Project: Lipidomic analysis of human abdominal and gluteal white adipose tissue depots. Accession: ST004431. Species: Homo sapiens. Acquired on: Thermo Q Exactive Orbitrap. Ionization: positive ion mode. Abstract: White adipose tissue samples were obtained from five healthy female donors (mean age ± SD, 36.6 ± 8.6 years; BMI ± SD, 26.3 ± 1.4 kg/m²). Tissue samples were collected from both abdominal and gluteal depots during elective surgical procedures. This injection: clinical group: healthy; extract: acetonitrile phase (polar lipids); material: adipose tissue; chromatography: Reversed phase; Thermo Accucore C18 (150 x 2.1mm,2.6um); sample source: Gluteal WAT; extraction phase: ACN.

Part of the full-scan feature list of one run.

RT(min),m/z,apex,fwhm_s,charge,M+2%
9.04,342.3739,7.7e4,369,-,-
9.04,427.8475,5.8e4,35,-,-
9.04,507.1392,5.4e4,56,-,-
9.04,505.3523,5.0e4,27,-,-
9.04,342.8695,4.8e4,27,-,-
9.08,692.5241,2.3e5,16,1,-
9.08,299.1108,1.5e5,206,-,-
9.08,688.5268,9.2e4,35,-,-
9.08,311.2574,5.9e4,126,-,-
9.08,782.4907,5.1e4,21,-,-
9.08,431.9184,5.0e4,37,-,-
9.08,293.1739,4.7e4,19,-,-
9.13,711.5426,3.4e5,13,1,-
9.13,336.1294,9.3e4,268,-,-
9.13,446.8891,7.4e4,203,-,-
9.13,514.8777,5.0e4,45,-,-
9.13,453.3989,4.9e4,13,-,-
9.13,630.8058,4.8e4,21,-,-
9.13,553.1987,4.7e4,21,-,-
9.13,314.2778,4.6e4,19,-,-
9.17,556.8614,1.4e5,278,-,-
9.17,794.5701,1.4e5,38,-,-
9.17,417.3468,7.5e4,123,-,-
9.17,291.1952,5.5e4,94,-,-
9.17,629.5559,5.3e4,153,-,-
9.17,270.3161,4.6e4,19,-,-
9.22,634.8776,1.4e5,265,-,-
9.22,759.5636,1.3e5,21,-,-
9.22,624.8488,1.1e5,280,-,-
9.22,764.5267,8.7e4,16,-,-
9.22,459.3840,7.6e4,16,-,-
9.22,337.2358,6.1e4,166,-,-
9.22,505.8925,4.3e4,16,-,-
9.26,858.5272,3.0e5,11,-,-
9.26,880.5925,2.2e5,13,-,-
9.26,715.5767,2.0e5,19,-,-
9.26,738.5087,1.8e5,11,-,-
9.26,372.0668,6.8e4,208,-,-
9.26,256.9627,6.0e4,168,-,-
9.31,822.6025,2.2e5,16,1,-
9.31,781.9833,5.7e4,46,-,-
9.35,714.5444,3.0e5,29,1,-
9.35,740.5250,1.3e5,24,-,-
9.35,851.7911,5.5e4,48,-,-
9.39,999.5171,5.2e5,11,1,-
9.39,766.5360,3.9e5,11,-,-
9.39,610.5780,2.9e5,13,1,-
9.39,1067.5050,2.6e5,11,-,-
9.39,1016.5072,2.0e5,11,-,-
9.39,854.5702,1.9e5,11,-,-
9.39,955.7590,1.7e5,13,-,-
9.39,989.4886,1.5e5,11,-,-
9.39,257.1000,8.2e4,75,-,-
9.39,719.4253,7.6e4,27,-,-
9.39,362.2907,6.9e4,187,-,-
9.39,448.3513,6.7e4,11,-,-
9.39,261.0930,5.8e4,115,-,-
9.39,432.3330,5.3e4,53,-,-
9.44,558.4738,4.0e5,13,1,-
9.44,640.5885,3.3e5,16,1,-
9.44,383.3162,2.8e5,13,-,-
9.44,440.4470,7.5e4,11,-,-
9.44,682.5997,7.5e4,217,-,-
9.44,328.3216,6.4e4,48,-,-
9.44,268.1995,6.3e4,217,-,-
9.44,265.2168,6.1e4,169,-,-
9.44,530.4423,5.8e4,16,-,-
9.48,592.4584,3.6e5,11,-,-
9.48,433.3682,2.4e5,19,-,-
9.48,585.3565,2.3e5,11,-,-
9.48,577.5203,1.5e5,16,-,-
9.48,415.3578,1.5e5,14,-,-
9.48,301.2936,6.5e4,24,-,-
9.53,784.5117,5.3e5,14,-,-
9.53,786.5429,4.6e5,25,1,-
9.53,806.4935,2.8e5,16,1,-
9.53,828.4753,1.4e5,11,-,-
9.53,430.9886,7.3e4,161,-,-
9.53,422.8826,7.2e4,14,-,-
9.53,504.3902,6.9e4,14,-,-
9.53,494.8307,6.7e4,11,-,-
9.53,315.2537,5.6e4,174,-,-
9.53,326.2330,5.1e4,19,-,-
9.53,450.3590,4.9e4,27,-,-
9.57,856.5091,2.7e5,11,-,-
9.57,559.4350,9.8e4,14,-,-
9.57,359.2056,9.1e4,367,-,-
9.57,590.5995,8.5e4,14,-,-
9.57,717.5628,8.3e4,22,-,-
9.57,417.3468,6.0e4,11,-,-
9.62,385.8737,7.5e4,11,-,-
9.62,702.8651,7.5e4,14,-,-
9.62,410.8571,7.3e4,14,-,-
9.62,257.1371,6.5e4,227,-,-
9.67,445.3685,1.3e5,11,-,-
9.67,261.1119,8.6e4,241,-,-
9.76,814.5734,1.8e5,14,-,-
9.76,526.3625,1.6e5,201,-,-
9.76,255.2323,1.0e5,113,-,-
9.76,1120.7568,8.8e4,16,1,-
9.76,287.1491,8.8e4,30,-,-
9.76,281.1749,7.5e4,399,-,-
9.80,889.5297,4.0e5,14,-,-
9.80,755.0377,3.6e5,8,-,-
9.80,778.5741,3.6e5,24,1,-
9.80,898.5552,3.6e5,14,1,-
9.80,704.5280,3.4e5,14,-,-
9.80,792.5506,3.0e5,27,-,-
9.80,739.5982,2.9e5,14,-,-
9.80,854.4906,2.4e5,16,-,-
9.80,846.5419,2.3e5,14,-,-
9.80,769.0539,2.1e5,11,-,-
9.80,828.6164,2.0e5,14,1,-
9.80,812.4944,2.0e5,14,-,-
9.80,774.5432,2.0e5,16,-,-
9.80,603.5359,1.8e5,11,-,-
9.80,922.4794,1.4e5,30,-,-
9.80,956.7605,1.3e5,38,-,-
9.80,771.6192,1.2e5,19,-,-
9.80,371.3275,1.1e5,43,-,-
9.80,997.5089,9.9e4,11,-,-
9.80,892.7979,9.4e4,19,-,-
9.80,411.1729,6.7e4,212,-,-
9.85,861.5326,5.0e5,16,1,-
9.85,744.4949,4.3e5,14,1,-
9.85,732.5018,3.4e5,16,-,-
9.85,510.4890,2.8e5,11,-,-
9.85,940.5260,2.5e5,11,1,-
9.85,856.5834,2.1e5,14,-,-
9.85,929.5197,2.1e5,16,-,-
9.85,389.2549,1.8e5,372,-,-
9.85,845.5070,1.7e5,11,-,-
9.85,890.5166,1.4e5,19,-,-
9.85,376.3067,1.3e5,581,-,-
9.85,330.2643,1.2e5,113,-,-
9.89,532.4712,2.2e5,11,-,-
9.89,851.5069,1.2e5,22,-,-
9.89,265.1805,1.1e5,426,-,-
9.94,385.3470,3.8e5,14,-,-
9.94,806.0614,2.5e5,22,-,-
9.94,654.5686,8.2e4,204,-,-
9.98,754.5738,4.9e5,16,1,-
9.98,751.5730,4.8e5,16,-,-
9.98,518.4939,3.8e5,14,-,-
9.98,793.0530,3.8e5,22,-,-
9.98,891.5477,3.1e5,14,1,-
9.98,942.5451,2.2e5,13,-,-
9.98,308.2800,8.4e4,153,-,-
10.03,758.4587,4.2e5,16,-,-
10.03,864.5180,3.1e5,16,-,-
10.03,878.5214,2.4e5,22,1,-
10.03,933.5206,2.1e5,11,-,-
10.03,339.2896,1.1e5,78,-,-
10.03,370.1290,9.6e4,87,-,-
10.07,784.6611,3.5e5,27,1,-
10.07,710.5146,2.9e5,11,-,-
10.07,984.5141,2.7e5,19,1,-
10.07,768.0476,2.6e5,16,-,-
10.07,900.5051,2.5e5,22,1,-
10.07,757.8940,1.5e5,14,-,-
10.07,858.5221,1.4e5,16,-,-
10.07,771.0659,1.4e5,11,-,-
10.07,923.4885,1.2e5,19,-,-
10.07,526.8648,1.1e5,150,-,-
10.07,521.9927,1.1e5,54,-,-
10.07,263.2373,1.0e5,24,-,-
10.07,647.3839,8.4e4,22,-,-
10.07,304.1550,8.2e4,263,-,-
10.12,698.5118,5.0e5,16,1,-
10.12,836.5435,4.5e5,14,1,-
10.12,522.5984,3.9e5,22,1,-
10.12,784.4873,2.7e5,13,1,-
10.12,1052.5016,1.6e5,16,-,-
10.12,474.3801,1.0e5,70,-,-
10.12,739.5756,9.9e4,11,-,-
10.12,659.9857,8.7e4,24,-,-
10.16,776.5451,2.8e5,16,-,-
10.16,756.5909,1.6e5,22,-,-
10.16,502.4113,7.8e4,22,-,-
10.21,270.9779,9.7e4,46,-,-
10.21,437.8758,9.5e4,30,-,-
10.21,497.4571,7.0e4,30,-,-
10.25,519.4396,1.6e5,35,-,-
10.25,515.8927,1.4e5,43,-,-
10.25,351.0996,1.2e5,43,-,-
10.25,324.2171,1.0e5,14,-,-
10.25,424.8975,9.0e4,27,-,-
10.25,400.1819,8.7e4,22,-,-
10.30,730.5728,3.5e5,16,1,-
10.30,764.5203,2.5e5,19,-,-
10.30,299.1106,1.5e5,33,-,-
10.30,624.8493,7.7e4,30,-,-
10.34,778.0739,3.1e5,13,2,-
10.34,804.5905,1.4e5,13,-,-
10.39,776.0987,4.6e5,11,-,-
10.39,860.5711,4.4e5,13,1,-
10.39,766.6332,4.1e5,16,-,-
10.39,911.5709,3.8e5,16,1,-
10.39,531.4875,3.6e5,13,1,-
10.39,766.6694,2.3e5,14,-,-
10.39,924.5306,2.2e5,11,-,-
10.39,882.5587,2.2e5,13,-,-
10.39,798.0657,2.2e5,16,-,-
10.39,873.5308,1.7e5,14,-,-
10.39,834.5558,1.5e5,22,-,-
10.39,979.5582,1.4e5,11,-,-
10.39,895.5466,1.1e5,11,-,-
10.39,822.7548,7.9e4,24,-,-
10.39,312.2536,7.8e4,46,-,-
10.39,385.1787,7.6e4,24,-,-
10.43,753.5589,5.4e5,24,-,-
10.43,751.6027,2.9e5,14,-,-
10.43,460.3645,1.1e5,1365,-,-
10.43,442.3020,1.0e5,46,-,-
10.43,455.3140,7.7e4,30,-,-
10.48,771.0829,1.5e5,11,-,-
10.48,822.6012,1.4e5,22,-,-
10.48,306.8521,9.8e4,30,-,-
10.48,527.4037,8.3e4,27,-,-
10.48,270.2147,7.8e4,33,-,-
10.48,584.3819,7.7e4,27,-,-
10.48,364.3426,7.4e4,33,-,-
10.48,253.1802,7.3e4,22,-,-
10.52,473.3998,4.2e5,16,1,-
10.52,850.7872,1.8e5,89,-,-
10.52,634.8777,1.3e5,30,-,-
10.52,294.2409,1.2e5,62,-,-
10.52,394.3019,1.2e5,27,-,-
10.52,281.1748,9.6e4,30,-,-
10.52,422.8828,9.4e4,33,-,-
10.52,257.1905,9.0e4,188,-,-
10.52,311.9295,8.3e4,27,-,-
10.52,682.5995,7.7e4,41,-,-
10.57,736.5298,2.0e5,16,-,-
10.57,531.4424,9.4e4,27,-,-
10.57,414.1835,8.8e4,27,-,-
10.57,288.2538,7.0e4,24,-,-
10.61,335.1257,4.3e5,41,-,-
10.61,533.4555,2.0e5,22,-,-
10.61,546.4874,1.9e5,11,-,-
10.61,884.5745,1.5e5,16,-,-
10.61,739.5750,1.3e5,11,-,-
10.61,642.5318,1.2e5,32,-,-
10.61,645.4773,1.1e5,33,-,-
10.61,556.5317,9.0e4,11,3,-
10.61,647.4873,7.7e4,11,-,-
10.66,511.4729,1.0e5,38,-,-
10.66,433.3326,8.7e4,35,-,-
10.70,638.6104,4.5e5,16,1,-
10.70,561.4500,3.5e5,11,-,-
10.70,858.5605,3.0e5,19,1,-
10.70,862.4930,2.6e5,11,-,-
10.70,900.5316,2.1e5,11,-,-
10.70,850.5354,1.3e5,14,-,-
10.70,513.4198,7.2e4,22,-,-
10.75,600.5210,5.1e5,30,1,-
10.75,731.4935,5.1e5,11,1,-
10.75,836.4805,4.7e5,13,1,-
10.75,607.3923,4.2e5,14,-,-
10.75,593.4189,4.0e5,19,1,-
10.75,742.6651,3.1e5,16,-,-
10.75,802.5736,3.0e5,40,1,-
10.75,383.3161,2.0e5,16,-,-
10.75,583.5121,1.9e5,19,-,-
10.75,853.4680,1.7e5,11,-,-
10.75,762.5444,1.6e5,14,-,-
10.75,353.2691,1.1e5,24,-,-
10.75,336.3111,1.0e5,49,-,-
10.75,390.3221,9.5e4,43,-,-
10.80,753.5426,5.4e5,16,-,-
10.80,745.4942,4.4e5,11,-,-
10.80,668.6199,3.4e5,14,1,-
10.80,856.5070,3.0e5,14,-,-
10.80,904.4668,2.9e5,13,-,-
10.80,605.5519,2.5e5,13,-,-
10.80,753.4244,2.3e5,11,-,-
10.80,1045.6507,2.2e5,11,-,-
10.80,1075.7129,2.1e5,14,1,-
10.80,924.4940,1.8e5,13,-,-
10.80,1040.6957,1.7e5,11,-,-
10.80,802.5154,1.7e5,11,-,-
10.80,341.3058,1.6e5,1672,-,-
10.80,654.5682,7.3e4,24,-,-
10.84,856.5842,2.1e5,13,-,-
10.84,330.2645,8.1e4,1175,-,-
10.88,439.1507,8.9e4,54,-,-
10.93,547.4728,2.1e5,11,-,-
10.93,564.5001,1.9e5,11,-,-
10.93,515.8926,1.3e5,16,-,-
10.93,624.8485,9.2e4,11,-,-
10.93,261.1119,8.1e4,11,-,-
10.98,608.5259,3.7e5,14,1,-
10.98,613.4812,3.3e5,16,-,-
10.98,770.5105,3.3e5,14,-,-
10.98,587.4658,3.0e5,27,1,-
10.98,582.5107,2.3e5,24,-,-
10.98,324.2171,1.2e5,16,-,-
10.98,388.3427,7.9e4,38,-,-
10.98,702.8648,7.6e4,11,-,-
11.07,812.4794,2.9e5,11,-,-
11.07,838.6279,2.6e5,30,-,-
11.07,834.5591,1.7e5,13,-,-
11.07,294.2409,1.2e5,94,-,-
11.07,615.4871,1.0e5,13,-,-
11.07,263.2374,8.2e4,57,-,-
11.07,273.1852,7.4e4,19,-,-
11.11,779.5767,2.7e5,16,-,-
11.11,389.5890,1.1e5,51,-,-
11.11,363.2284,9.7e4,19,-,-
11.11,629.5552,9.2e4,16,-,-
11.11,265.2166,8.3e4,22,-,-
11.16,1073.3109,4.9e5,11,-,-
11.16,550.2184,4.6e5,13,1,-
11.16,866.5345,2.3e5,13,-,-
11.16,598.5052,1.6e5,19,-,-
11.16,775.0726,1.6e5,11,-,-
11.16,645.4762,1.2e5,75,-,-
11.16,760.8216,1.1e5,16,-,-
11.16,417.3015,1.0e5,46,-,-
11.16,626.5377,8.4e4,19,-,-
11.20,986.5302,3.1e5,16,1,-
11.20,634.5417,3.0e5,16,1,-
11.20,759.0747,2.1e5,11,-,-
11.20,639.4974,2.1e5,19,-,-
11.20,880.5364,1.8e5,13,-,-
11.20,902.5191,1.7e5,16,-,-
11.20,1054.5200,1.6e5,11,-,-
11.20,817.0629,1.4e5,11,-,-
11.20,821.0865,1.4e5,24,-,-
11.20,908.5142,1.3e5,11,-,-
11.20,894.5629,1.1e5,11,-,-
11.20,615.9576,1.0e5,54,-,-
11.20,411.1730,8.1e4,27,-,-
11.25,770.0624,4.2e5,13,-,-
11.25,848.5590,3.1e5,13,-,-
11.25,783.6369,2.6e5,27,1,-
11.25,858.5991,2.0e5,27,1,-
11.25,540.3943,1.6e5,14,-,-
11.25,892.5298,1.6e5,16,-,-
11.25,917.5633,1.4e5,11,-,-
11.29,810.5231,2.8e5,11,-,-
11.29,546.4559,2.7e5,11,-,-
11.29,735.5067,1.3e5,11,-,-
11.29,476.3304,1.0e5,313,-,-
11.29,866.7791,7.2e4,19,-,-
11.33,809.6518,4.7e5,27,1,-
11.33,758.6031,2.9e5,13,-,-
11.33,581.5635,1.4e5,11,-,-
11.33,527.4048,9.4e4,48,-,-
11.38,520.5101,5.1e5,13,-,-
11.38,753.5904,4.7e5,11,-,-
11.38,766.5374,4.4e5,13,1,-
11.43,714.5458,4.4e5,16,1,-
11.43,782.6036,3.9e5,19,-,-
11.43,747.5732,3.2e5,19,-,-
11.43,821.5804,9.9e4,16,-,-
11.47,613.4807,1.1e5,11,-,-
11.47,804.5832,9.4e4,11,-,-
11.47,390.3226,8.3e4,512,-,-
11.47,459.3034,7.2e4,73,-,-
11.51,893.5636,4.7e5,13,1,-
11.51,796.5810,4.0e5,16,1,-
11.51,944.5605,3.8e5,16,1,-
11.51,762.5035,3.1e5,13,-,-
11.51,866.5405,3.0e5,16,-,-
11.51,779.6065,2.7e5,11,-,-
11.51,706.5754,2.3e5,19,-,-
11.51,365.2780,2.1e5,135,-,-
11.51,688.5266,1.8e5,21,-,-
11.51,550.6298,1.7e5,35,-,-
11.51,1012.5436,1.2e5,16,-,-
11.51,682.3654,1.2e5,156,-,-
11.51,363.2288,9.2e4,30,-,-
11.56,794.5697,4.6e5,13,-,-
11.56,880.5073,2.9e5,11,1,-
11.56,786.5048,2.9e5,16,-,-
11.56,786.6998,2.6e5,21,-,-
11.56,948.4935,1.9e5,11,-,-
11.56,822.6345,1.8e5,16,1,-
11.56,786.4839,1.2e5,16,-,-
11.56,928.5341,1.0e5,11,-,-
11.56,593.9445,8.9e4,37,-,-
11.56,261.0930,7.8e4,110,-,-
11.65,663.4963,1.7e5,11,-,-
11.65,686.5595,1.7e5,21,-,-
11.65,575.4670,7.9e4,19,-,-
11.69,414.1840,1.0e5,294,-,-
11.69,659.9891,6.5e4,27,-,-
11.74,774.5457,3.3e5,16,-,-
11.74,796.5261,1.7e5,11,-,-
11.74,591.4612,1.5e5,13,-,-
11.74,586.5050,1.2e5,13,-,-
11.74,306.8522,7.7e4,27,-,-
11.74,317.8863,7.2e4,326,-,-
11.74,571.9328,7.1e4,22,-,-
11.74,259.1909,6.2e4,24,-,-
11.78,714.5456,3.5e5,13,-,-
11.78,856.5079,2.3e5,11,-,-
11.78,375.3227,7.9e4,213,-,-
11.78,308.2799,7.1e4,32,-,-
